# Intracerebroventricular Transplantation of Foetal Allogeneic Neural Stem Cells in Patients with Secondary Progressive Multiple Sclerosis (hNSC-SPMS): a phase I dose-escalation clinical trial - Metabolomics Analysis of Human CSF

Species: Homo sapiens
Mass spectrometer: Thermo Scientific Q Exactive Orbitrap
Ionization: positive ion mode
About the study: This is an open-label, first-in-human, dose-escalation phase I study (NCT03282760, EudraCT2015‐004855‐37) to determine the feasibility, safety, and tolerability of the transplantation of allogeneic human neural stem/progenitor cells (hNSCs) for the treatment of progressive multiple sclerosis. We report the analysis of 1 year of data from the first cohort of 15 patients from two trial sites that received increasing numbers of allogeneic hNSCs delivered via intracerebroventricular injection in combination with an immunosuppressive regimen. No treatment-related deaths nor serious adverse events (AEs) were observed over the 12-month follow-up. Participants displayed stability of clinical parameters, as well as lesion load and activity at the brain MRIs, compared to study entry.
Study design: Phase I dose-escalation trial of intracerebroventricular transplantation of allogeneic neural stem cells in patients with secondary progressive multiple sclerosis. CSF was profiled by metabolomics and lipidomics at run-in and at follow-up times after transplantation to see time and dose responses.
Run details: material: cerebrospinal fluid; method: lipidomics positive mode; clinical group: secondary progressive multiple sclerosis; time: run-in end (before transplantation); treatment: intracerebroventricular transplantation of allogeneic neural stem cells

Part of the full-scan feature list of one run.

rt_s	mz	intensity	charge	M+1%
192	203.0769	2.4e4	-	-
192	265.1435	1.8e4	-	-
192	266.1716	1.7e4	-	-
192	217.0750	1.5e4	-	-
193	512.5043	6.9e4	1	35
193	345.0998	6.2e4	1	34
193	260.1537	3.2e4	-	-
193	217.1113	2.4e4	-	-
193	201.1086	2.2e4	-	-
193	219.1443	2.2e4	-	-
193	656.5830	2.1e4	-	-
193	266.1450	2.0e4	-	-
193	258.1382	1.7e4	-	-
195	550.6291	9.7e4	1	40
195	219.0303	9.2e4	-	-
195	239.1261	3.3e4	-	-
195	216.0910	3.1e4	-	-
195	241.1230	2.6e4	-	-
195	244.0608	2.1e4	-	-
195	203.0340	2.0e4	-	-
195	279.1120	1.9e4	-	-
195	348.0989	1.9e4	-	-
195	337.0580	1.8e4	-	-
195	280.1515	1.7e4	-	-
195	180.0454	1.6e4	-	-
196	203.0934	3.0e4	-	-
196	361.0778	1.6e4	-	-
197	218.0325	3.9e4	-	-
197	551.5037	3.1e4	-	-
197	160.0169	2.6e4	-	-
197	559.4941	1.5e4	-	-
197	320.0573	1.4e4	-	-
199	540.5358	9.0e4	1	30
199	237.1376	4.7e4	-	-
199	475.1646	3.6e4	-	-
199	161.0409	2.7e4	-	-
199	200.9968	2.6e4	-	-
199	177.0185	2.1e4	-	-
199	222.0927	2.0e4	-	-
200	279.1482	1.2e5	-	-
200	363.1568	4.4e4	-	-
200	160.0457	4.3e4	-	-
200	263.0918	2.6e4	-	-
200	200.0960	2.5e4	-	-
200	224.0980	2.4e4	-	-
200	279.1845	2.2e4	-	-
200	221.0448	1.9e4	-	-
200	175.9855	1.7e4	-	-
200	351.0020	1.6e4	-	-
201	579.5353	9.0e4	1	42
201	614.5723	5.6e4	-	-
201	179.0479	1.8e4	-	-
201	197.0791	1.4e4	-	-
203	235.1220	5.3e4	-	-
203	219.0656	4.0e4	-	-
203	279.1233	1.6e4	-	-
203	238.0613	1.6e4	-	-
203	381.2978	1.5e4	-	-
203	347.0962	1.5e4	-	-
203	353.2668	1.5e4	-	-
204	656.5825	4.8e4	-	-
204	177.0800	4.8e4	-	-
204	568.5669	3.9e4	-	-
204	266.1199	2.2e4	-	-
204	496.3406	1.6e4	-	-
205	607.5661	6.6e4	-	-
205	642.6034	5.5e4	-	-
205	601.4873	3.3e4	1	52
205	738.5917	3.1e4	1	53
205	776.9913	1.7e4	-	-
206	647.4591	8.1e4	-	-
206	1054.2973	5.6e4	1	90
206	597.0111	2.6e4	-	-
206	202.0676	1.6e4	-	-
208	199.0393	2.8e4	-	-
208	203.0628	2.6e4	-	-
209	1128.3158	6.6e4	1	99
209	665.5696	2.1e4	-	-
209	457.1538	1.9e4	-	-
210	1202.3364	4.7e4	1	114
210	424.2177	2.6e4	-	-
210	178.0501	1.8e4	-	-
210	197.0288	1.7e4	-	-
212	660.6145	1.1e5	1	49
212	239.0758	3.0e4	-	-
212	1276.3549	2.9e4	1	116
212	259.0967	1.4e4	-	-
213	685.6363	3.5e4	1	67
214	727.6820	7.0e4	1	58
214	740.6756	3.2e4	-	-
214	1351.3731	2.7e4	1	108
214	394.3462	1.7e4	-	-
214	399.1663	1.4e4	-	-
214	297.2428	1.4e4	-	-
216	674.6301	3.8e4	1	59
216	490.2287	3.1e4	-	-
216	699.6508	3.0e4	-	-
216	657.6044	2.2e4	-	-
216	809.6665	1.7e4	-	-
217	441.2251	1.8e5	1	27
